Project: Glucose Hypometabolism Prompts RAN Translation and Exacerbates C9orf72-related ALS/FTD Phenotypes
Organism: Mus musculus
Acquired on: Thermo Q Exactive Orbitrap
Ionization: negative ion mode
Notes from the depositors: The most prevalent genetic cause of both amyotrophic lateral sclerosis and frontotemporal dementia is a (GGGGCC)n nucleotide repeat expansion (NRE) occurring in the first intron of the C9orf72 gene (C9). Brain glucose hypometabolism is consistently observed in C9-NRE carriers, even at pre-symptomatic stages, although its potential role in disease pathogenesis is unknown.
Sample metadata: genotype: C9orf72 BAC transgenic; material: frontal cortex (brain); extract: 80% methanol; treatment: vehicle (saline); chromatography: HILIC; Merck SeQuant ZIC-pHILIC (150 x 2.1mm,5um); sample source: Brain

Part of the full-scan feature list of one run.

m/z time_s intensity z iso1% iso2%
135.031 26 2.8e4 - - -
119.039 28 3.0e4 - - -
135.031 31 3.1e4 - - -
105.019 45 8.9e4 - - -
125.900 45 2.3e4 - - -
125.900 54 2.8e4 - - -
105.019 56 8.1e4 - - -
127.004 63 5.2e4 - - -
105.019 64 7.9e4 - - -
125.900 64 2.6e4 - - -
128.040 65 2.6e4 - - -
128.039 70 3.6e4 - - -
135.031 70 3.6e4 - - -
125.900 76 3.0e4 - - -
127.004 89 5.0e4 - - -
135.031 90 3.8e4 - - -
125.900 92 3.2e4 - - -
119.030 96 2.5e4 - - -
127.004 101 4.5e4 - - -
422.927 101 2.4e4 - - -
204.970 103 4.8e4 - - -
128.030 103 2.2e4 - - -
114.936 107 9.3e4 - - -
114.936 111 1.1e5 - - -
169.834 111 2.7e4 - - -
119.031 111 2.5e4 - - -
165.041 112 6.8e4 - - -
128.030 113 2.2e4 - - -
434.266 114 2.0e5 1 26 -
374.245 114 1.5e5 1 22 -
313.078 114 4.4e4 - - -
376.969 116 1.3e5 1 7 -
250.976 116 4.2e4 - - -
146.966 116 3.2e4 - - -
235.170 116 2.6e4 - - -
298.943 116 2.2e4 - - -
239.140 118 4.6e4 - - -
239.060 120 9.5e4 - - -
445.199 120 4.2e4 1 32 -
265.148 120 2.4e4 - - -
